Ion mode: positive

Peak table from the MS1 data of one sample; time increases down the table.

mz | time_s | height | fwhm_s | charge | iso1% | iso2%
512.191 | 810 | 6.9e1 | 16 | - | - | -
145.954 | 810 | 1.7e1 | 9 | - | - | -
578.146 | 811 | 6.5e1 | 10 | - | - | -
989.437 | 811 | 5.3e1 | 3 | - | - | -
991.446 | 811 | 4.6e1 | 3 | - | - | -
538.154 | 811 | 4.0e1 | 6 | - | - | -
1020.355 | 811 | 3.4e1 | 7 | - | - | -
781.746 | 811 | 2.3e1 | 4 | - | - | -
1121.259 | 811 | 2.3e1 | 8 | - | - | -
485.251 | 811 | 2.0e1 | 4 | - | - | -
502.194 | 811 | 1.6e1 | 4 | - | - | -
1023.361 | 811 | 8.2e1 | 9 | - | - | -
1505.563 | 811 | 4.7e1 | 4 | - | - | -
780.255 | 811 | 3.4e1 | 10 | 2 | 62 | -
693.129 | 811 | 2.2e1 | 6 | - | - | -
1026.368 | 811 | 2.0e1 | 6 | - | - | -
752.286 | 811 | 1.7e1 | 5 | - | - | -
713.132 | 812 | 6.0e1 | 6 | - | - | -
509.255 | 812 | 3.3e1 | 5 | - | - | -
1121.283 | 812 | 2.2e1 | 7 | - | - | -
1561.464 | 812 | 1.7e1 | 4 | - | - | -
528.290 | 812 | 6.3e1 | 7 | - | - | -
579.166 | 812 | 2.5e1 | 4 | - | - | -
537.637 | 812 | 1.8e1 | 5 | - | - | -
893.405 | 813 | 6.9e1 | 6 | - | - | -
1503.561 | 813 | 6.4e1 | 8 | - | - | -
511.694 | 813 | 5.6e1 | 10 | - | - | -
1019.352 | 813 | 4.6e1 | 14 | - | - | -
1018.365 | 813 | 2.8e1 | 7 | - | - | -
1013.434 | 813 | 2.4e1 | 7 | - | - | -
539.648 | 813 | 2.2e1 | 8 | - | - | -
291.596 | 813 | 5.2e1 | 6 | - | - | -
578.138 | 813 | 5.1e1 | 10 | - | - | -
1506.550 | 813 | 3.0e1 | 5 | - | - | -
537.146 | 814 | 7.2e1 | 8 | - | - | -
948.420 | 814 | 3.8e1 | 3 | - | - | -
512.691 | 814 | 3.6e1 | 8 | - | - | -
1122.283 | 814 | 2.1e1 | 4 | - | - | -
271.084 | 814 | 7.0e1 | 15 | - | - | -
484.244 | 814 | 7.0e1 | 4 | - | - | -
304.957 | 814 | 5.8e1 | 3 | - | - | -
1559.468 | 814 | 1.9e1 | 7 | - | - | -
917.424 | 815 | 7.5e1 | 9 | - | - | -
507.220 | 815 | 4.2e1 | 6 | - | - | -
101.075 | 815 | 2.4e1 | 21 | - | - | -
435.228 | 815 | 2.2e1 | 7 | - | - | -
562.298 | 815 | 2.0e1 | 4 | - | - | -
713.146 | 815 | 3.8e1 | 4 | - | - | -
467.240 | 816 | 4.0e1 | 5 | - | - | -
839.404 | 816 | 3.1e1 | 9 | - | - | -
291.104 | 816 | 3.0e1 | 7 | - | - | -
435.221 | 816 | 2.2e1 | 5 | - | - | -
1083.284 | 816 | 1.7e1 | 6 | - | - | -
639.082 | 816 | 3.4e1 | 7 | - | - | -
272.076 | 816 | 1.6e1 | 6 | - | - | -
473.240 | 817 | 2.5e1 | 6 | - | - | -
141.988 | 817 | 2.2e1 | 5 | - | - | -
580.169 | 817 | 3.7e1 | 6 | - | - | -
542.147 | 817 | 3.6e1 | 12 | - | - | -
509.249 | 817 | 2.3e1 | 6 | - | - | -
269.081 | 818 | 1.7e1 | 3 | - | - | -
186.975 | 819 | 2.7e1 | 3 | - | - | -
291.095 | 819 | 2.2e1 | 5 | - | - | -
145.959 | 819 | 2.2e1 | 3 | - | - | -
141.958 | 819 | 2.2e1 | 5 | - | - | -
100.014 | 819 | 2.0e1 | 3 | - | - | -
223.988 | 819 | 1.7e1 | 3 | - | - | -
304.958 | 819 | 4.0e1 | 3 | - | - | -
973.356 | 819 | 1.9e1 | 5 | - | - | -
113.020 | 820 | 2.6e1 | 7 | - | - | -
182.961 | 821 | 3.3e1 | 22 | - | - | -
399.368 | 821 | 2.2e1 | 10 | - | - | -
113.965 | 821 | 1.7e1 | 10 | - | - | -
527.202 | 821 | 1.6e1 | 12 | - | - | -
139.987 | 821 | 6.0e1 | 4 | - | - | -
271.083 | 821 | 3.8e1 | 4 | - | - | -
115.968 | 821 | 3.0e1 | 8 | - | - | -
291.592 | 821 | 2.6e1 | 4 | - | - | -
839.433 | 822 | 3.7e1 | 5 | - | - | -
100.017 | 822 | 1.5e1 | 3 | - | - | -
117.963 | 822 | 1.6e1 | 11 | - | - | -
263.224 | 823 | 3.6e1 | 7 | - | - | -
458.207 | 823 | 1.7e1 | 5 | - | - | -
101.075 | 823 | 2.8e1 | 16 | - | - | -
435.218 | 823 | 2.2e1 | 12 | - | - | -
417.213 | 824 | 7.6e1 | 23 | - | - | -
110.022 | 824 | 1.9e1 | 21 | - | - | -
781.289 | 824 | 1.8e1 | 7 | - | - | -
545.340 | 825 | 4.4e1 | 4 | - | - | -
542.166 | 825 | 1.5e1 | 4 | - | - | -
319.285 | 825 | 3.0e1 | 10 | - | - | -
165.983 | 825 | 1.6e1 | 4 | - | - | -
491.129 | 826 | 2.2e1 | 5 | - | - | -
545.344 | 826 | 5.3e1 | 7 | - | - | -
840.415 | 826 | 1.6e1 | 3 | - | - | -
747.376 | 827 | 3.3e1 | 6 | - | - | -
418.222 | 827 | 2.1e1 | 7 | - | - | -
457.198 | 828 | 3.3e1 | 13 | - | - | -
263.229 | 828 | 3.1e1 | 11 | 1 | 29 | -
243.875 | 829 | 3.5e1 | 3 | - | - | -
742.397 | 829 | 2.9e1 | 4 | - | - | -
563.349 | 829 | 2.8e1 | 8 | - | - | -
145.955 | 829 | 2.7e1 | 12 | - | - | -
139.989 | 829 | 7.9e1 | 21 | - | - | -
337.260 | 829 | 7.3e1 | 7 | - | - | -
546.343 | 829 | 2.5e1 | 10 | - | - | -
141.959 | 829 | 2.3e1 | 3 | - | - | -
241.873 | 829 | 1.9e1 | 4 | - | - | -
140.994 | 831 | 3.8e1 | 12 | - | - | -
223.984 | 831 | 2.2e1 | 10 | - | - | -
429.297 | 831 | 1.7e1 | 5 | - | - | -
115.967 | 831 | 3.1e1 | 8 | - | - | -
491.138 | 831 | 2.2e1 | 4 | - | - | -
142.990 | 833 | 1.9e1 | 8 | - | - | -
465.228 | 834 | 2.5e1 | 7 | - | - | -
895.320 | 834 | 1.9e1 | 6 | - | - | -
447.219 | 834 | 1.7e1 | 4 | - | - | -
840.423 | 834 | 1.9e1 | 14 | - | - | -
839.433 | 835 | 2.4e1 | 4 | - | - | -
243.873 | 837 | 3.2e1 | 4 | - | - | -
241.878 | 837 | 1.9e1 | 8 | - | - | -
113.018 | 837 | 3.3e1 | 24 | - | - | -
140.996 | 838 | 3.8e1 | 12 | - | - | -
599.350 | 838 | 1.7e1 | 3 | - | - | -
139.991 | 839 | 8.5e1 | 5 | - | - | -
145.957 | 839 | 2.6e1 | 6 | - | - | -
284.903 | 840 | 2.2e1 | 8 | - | - | -
101.512 | 840 | 1.9e1 | 16 | - | - | -
110.022 | 841 | 1.8e1 | 24 | - | - | -
445.092 | 842 | 2.7e1 | 8 | - | - | -
141.955 | 843 | 1.8e1 | 4 | - | - | -
245.865 | 843 | 1.8e1 | 6 | - | - | -
184.981 | 843 | 6.6e1 | 4 | - | - | -
839.421 | 844 | 2.3e1 | 6 | - | - | -
355.260 | 844 | 2.1e1 | 8 | - | - | -
263.224 | 844 | 3.7e1 | 11 | - | - | -
284.894 | 845 | 1.6e1 | 3 | - | - | -
100.016 | 845 | 1.8e1 | 28 | - | - | -
333.133 | 846 | 3.9e1 | 3 | - | - | -
337.260 | 847 | 4.2e1 | 7 | - | - | -
223.980 | 847 | 2.7e1 | 5 | - | - | -
109.105 | 847 | 2.3e1 | 2 | - | - | -
245.874 | 847 | 2.0e1 | 5 | - | - | -
571.423 | 847 | 1.9e1 | 4 | - | - | -
435.054 | 848 | 2.2e1 | 3 | - | - | -
725.564 | 848 | 1.9e1 | 4 | - | - | -
261.212 | 848 | 5.7e1 | 6 | - | - | -
332.129 | 848 | 3.7e1 | 6 | - | - | -
375.280 | 848 | 3.6e1 | 6 | - | - | -
182.962 | 848 | 2.8e1 | 11 | - | - | -
301.201 | 848 | 2.0e1 | 3 | - | - | -
491.122 | 848 | 1.8e1 | 5 | - | - | -
113.017 | 849 | 3.0e1 | 5 | - | - | -
123.120 | 849 | 1.6e1 | 5 | - | - | -
243.877 | 849 | 4.1e1 | 13 | - | - | -
713.401 | 850 | 3.4e1 | 5 | - | - | -
223.985 | 851 | 2.6e1 | 6 | - | - | -
1045.514 | 851 | 3.2e1 | 5 | - | - | -
756.456 | 852 | 3.5e1 | 6 | - | - | -
417.210 | 852 | 2.8e1 | 8 | - | - | -
245.877 | 852 | 1.6e1 | 6 | - | - | -
139.990 | 853 | 7.3e1 | 4 | - | - | -
550.373 | 853 | 5.9e1 | 3 | - | - | -
335.242 | 853 | 6.3e1 | 7 | 1 | 29 | -
739.862 | 853 | 2.9e1 | 7 | - | - | -
691.359 | 853 | 1.9e1 | 3 | - | - | -
243.881 | 854 | 3.8e1 | 10 | - | - | -
815.334 | 854 | 2.9e1 | 3 | - | - | -
713.424 | 854 | 2.9e1 | 5 | - | - | -
707.337 | 854 | 2.6e1 | 3 | - | - | -
487.306 | 854 | 2.2e1 | 4 | - | - | -
806.315 | 854 | 2.0e1 | 4 | 1 | 45 | -
765.322 | 854 | 1.8e1 | 5 | - | - | -
739.351 | 855 | 4.1e1 | 3 | - | - | -
110.020 | 855 | 1.7e1 | 13 | - | - | -
139.988 | 855 | 7.7e1 | 6 | - | - | -
385.166 | 855 | 6.0e1 | 9 | - | - | -
693.394 | 855 | 5.2e1 | 7 | - | - | -
729.429 | 855 | 5.0e1 | 8 | - | - | -
263.227 | 855 | 3.0e1 | 6 | - | - | -
625.777 | 855 | 2.8e1 | 5 | - | - | -
667.322 | 855 | 2.1e1 | 5 | - | - | -
541.141 | 856 | 4.6e1 | 4 | - | - | -
814.326 | 856 | 2.4e1 | 7 | - | - | -
672.374 | 856 | 2.2e1 | 7 | - | - | -
600.368 | 856 | 7.4e1 | 7 | - | - | -
312.247 | 856 | 2.8e1 | 4 | - | - | -
383.224 | 856 | 2.4e1 | 5 | - | - | -
613.154 | 856 | 2.2e1 | 5 | - | - | -
434.228 | 856 | 1.9e1 | 3 | - | - | -
617.366 | 857 | 8.3e1 | 6 | 1 | 52 | -
337.253 | 857 | 4.3e1 | 8 | - | - | -
573.350 | 857 | 3.2e1 | 3 | - | - | -
673.355 | 857 | 1.9e1 | 4 | - | - | -
599.368 | 857 | 8.7e1 | 4 | - | - | -
184.983 | 858 | 6.9e1 | 37 | - | - | -
616.365 | 858 | 5.0e1 | 7 | - | - | -
581.349 | 858 | 2.4e1 | 4 | - | - | -
182.956 | 858 | 2.8e1 | 6 | - | - | -
639.061 | 858 | 2.6e1 | 3 | - | - | -
